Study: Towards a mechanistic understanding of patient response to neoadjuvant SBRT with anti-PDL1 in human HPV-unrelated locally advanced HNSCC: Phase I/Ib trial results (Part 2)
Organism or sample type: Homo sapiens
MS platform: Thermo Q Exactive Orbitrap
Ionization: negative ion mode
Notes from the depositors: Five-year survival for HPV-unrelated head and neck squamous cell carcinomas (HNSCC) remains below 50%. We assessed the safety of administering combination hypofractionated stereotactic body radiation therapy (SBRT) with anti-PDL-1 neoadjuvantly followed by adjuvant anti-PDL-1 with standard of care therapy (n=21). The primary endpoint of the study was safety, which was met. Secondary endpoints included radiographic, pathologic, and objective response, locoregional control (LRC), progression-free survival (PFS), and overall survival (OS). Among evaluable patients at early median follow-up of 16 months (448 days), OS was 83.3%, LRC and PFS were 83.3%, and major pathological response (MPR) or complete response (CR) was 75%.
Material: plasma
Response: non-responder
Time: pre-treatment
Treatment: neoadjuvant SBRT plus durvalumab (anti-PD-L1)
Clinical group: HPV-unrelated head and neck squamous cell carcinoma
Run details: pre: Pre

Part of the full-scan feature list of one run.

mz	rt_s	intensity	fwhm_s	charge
174.955	10	6.9e5	26	1
188.971	10	5.3e5	26	1
202.987	10	3.5e5	7	1
146.960	10	3.0e5	26	-
313.065	33	5.8e5	2	-
347.003	33	8.7e6	2	-
348.000	33	6.4e6	2	-
172.997	33	4.0e6	4	2
348.997	33	3.1e6	2	1
173.995	33	1.5e6	3	-
639.093	33	1.1e6	2	-
640.092	33	8.7e5	2	1
258.016	33	4.9e5	4	-
677.040	33	4.4e5	2	-
678.039	33	3.4e5	2	1
344.005	33	2.8e5	2	-
302.005	33	2.4e5	4	-
353.010	33	3.0e5	5	-
345.003	33	2.9e5	2	-
391.009	33	2.9e5	4	-
174.994	33	2.3e5	4	-
88.038	34	2.9e5	3	-
913.211	34	1.0e6	3	1
952.161	34	3.6e5	4	1
623.125	34	2.5e5	4	-
114.055	35	9.9e5	2	-
305.098	35	2.3e5	3	-
291.083	35	3.8e8	3	1
389.050	35	1.8e7	3	1
621.120	35	4.2e6	4	1
143.081	35	4.2e6	3	1
583.173	35	3.1e6	3	1
187.071	35	2.8e6	3	1
157.097	35	1.3e6	2	-
247.093	35	1.3e6	4	-
86.023	35	1.2e6	3	-
164.509	35	1.1e6	3	-
605.143	35	1.1e6	3	1
951.158	35	9.1e5	3	-
273.073	35	8.9e5	3	1
190.035	35	8.5e5	3	-
116.034	35	8.1e5	3	-
88.039	35	4.8e5	3	-
257.021	35	4.7e5	2	-
935.180	35	4.0e5	3	1
351.997	35	3.8e5	3	-
159.113	35	3.8e5	2	-
405.028	35	3.8e5	2	-
256.001	35	3.7e5	2	-
183.516	35	3.3e5	2	-
228.990	35	3.1e5	3	-
330.094	35	2.9e5	3	-
387.035	35	2.9e5	2	-
245.077	35	2.7e5	2	-
203.103	35	2.5e5	2	-
72.992	35	2.2e5	6	-
82.028	35	2.2e5	3	-
354.993	35	2.2e5	3	-
164.010	36	3.5e8	3	2
145.037	36	7.9e7	3	1
329.030	36	6.4e7	3	1
156.022	36	3.7e7	2	2
96.959	36	3.3e7	3	-
191.019	36	3.2e7	3	1
313.053	36	2.6e7	2	1
123.042	36	2.5e7	3	1
145.538	36	9.3e6	3	1
166.007	36	7.0e6	3	-
284.033	36	6.5e6	3	1
261.073	36	6.1e6	3	1
157.020	36	5.1e6	2	2
233.077	36	3.9e6	4	1
123.543	36	2.6e6	2	-
165.008	36	2.3e6	2	2
174.040	36	2.1e6	3	1
329.532	36	1.8e6	2	-
201.087	36	1.7e6	3	1
272.065	36	1.6e6	3	-
98.954	36	1.5e6	2	-
101.047	36	1.4e6	3	-
289.068	36	1.3e6	4	1
158.105	36	1.3e6	2	-
333.023	36	1.1e6	3	1
268.055	36	9.3e5	2	-
158.045	36	8.9e5	3	-
111.007	36	8.5e5	4	-
494.048	36	8.3e5	3	2
112.936	36	6.9e5	2	-
166.509	36	5.8e5	3	-
100.039	36	5.5e5	3	-
202.095	36	5.4e5	3	-
254.993	36	5.4e5	3	-
186.979	36	4.9e5	2	-
168.005	36	4.9e5	3	2
207.014	36	4.5e5	3	-
75.007	36	3.7e5	7	-
240.042	36	3.7e5	3	-
171.000	36	3.7e5	2	-
171.076	36	3.3e5	3	-
212.958	36	3.2e5	3	-
98.963	36	3.1e5	2	-
269.009	36	2.9e5	3	-
130.031	36	2.8e5	2	-
97.958	36	2.7e5	2	-
202.003	36	2.5e5	3	-
283.025	36	2.5e5	3	-
184.985	36	2.1e5	3	-
255.047	36	2.1e5	2	-
321.041	36	2.0e5	3	-
327.015	36	2.0e5	2	-
194.927	36	2.0e5	3	-
174.496	36	2.0e5	4	-
272.033	36	2.2e5	3	-
659.067	36	2.5e6	4	1
426.996	36	1.2e6	2	1
643.089	36	1.1e6	3	1
123.543	36	7.7e5	1	-
486.060	36	7.4e5	2	2
352.997	36	5.8e5	4	-
238.834	36	4.7e5	4	-
411.019	36	3.6e5	2	-
651.078	36	2.1e5	2	-
356.992	36	2.1e5	3	-
973.126	36	2.0e5	3	1
173.008	37	1.1e6	3	-
563.115	37	2.4e5	3	-
215.067	37	4.8e6	4	1
427.008	37	2.5e6	1	-
134.893	37	2.3e6	2	-
411.030	37	8.9e5	1	-
136.890	37	7.9e5	2	-
196.842	37	7.3e5	3	-
198.839	37	4.6e5	3	-
100.998	37	4.5e5	2	-
85.028	37	2.8e5	3	-
135.893	37	2.6e5	2	-
146.045	38	7.2e6	1	1
132.029	38	3.8e6	2	1
135.029	38	3.6e6	2	1
195.050	38	3.0e6	2	1
274.104	38	1.3e6	2	1
133.013	38	1.2e6	3	-
144.868	38	1.2e6	1	-
194.946	38	9.1e5	1	-
129.018	38	7.8e5	3	-
160.060	38	6.9e5	2	-
193.034	38	6.3e5	1	-
176.935	38	5.4e5	1	-
203.067	38	5.0e5	2	-
190.892	38	4.5e5	1	-
157.061	38	3.1e5	2	-
217.082	38	2.8e5	1	-
189.051	38	2.7e5	2	-
425.080	38	2.2e5	1	-
136.050	38	2.1e5	4	-
96.968	38	3.1e7	2	-
132.945	38	6.0e6	1	-
78.957	38	4.7e6	2	-
134.942	38	2.1e6	1	-
351.012	38	1.6e6	1	1
165.039	38	1.5e6	2	-
142.972	38	7.4e5	1	-
296.038	38	7.0e5	1	-
140.975	38	6.9e5	1	-
70.945	38	6.7e5	1	-
175.071	38	6.3e5	2	-
239.016	38	6.0e5	3	-
105.018	38	5.4e5	2	-
87.971	38	4.2e5	1	-
72.942	38	4.1e5	1	-
199.969	38	4.0e5	2	-
89.968	38	3.1e5	1	-
368.985	38	2.2e5	1	-
98.972	38	2.1e5	2	-
154.927	38	3.0e6	1	-
128.891	38	1.1e6	1	1
156.924	38	9.2e5	1	-
162.841	38	3.2e5	1	-
164.838	38	2.9e5	1	-
92.926	39	6.1e7	1	-
94.924	39	4.2e7	1	-
268.801	39	1.4e7	1	-
343.995	39	1.1e7	2	1
270.798	39	9.1e6	1	-
266.804	39	8.6e6	1	-
96.921	39	7.0e6	1	-
152.883	39	6.5e6	1	-
150.885	39	6.5e6	1	-
210.842	39	4.2e6	1	-
288.778	39	3.8e6	2	-
326.759	39	3.4e6	1	-
208.845	39	3.0e6	1	-
272.795	39	2.8e6	1	-
328.757	39	2.7e6	1	-
284.775	39	2.6e6	1	-
154.880	39	2.1e6	1	-
212.839	39	1.9e6	1	-
108.901	39	1.9e6	1	-
286.772	39	1.7e6	1	-
282.778	39	1.5e6	1	-
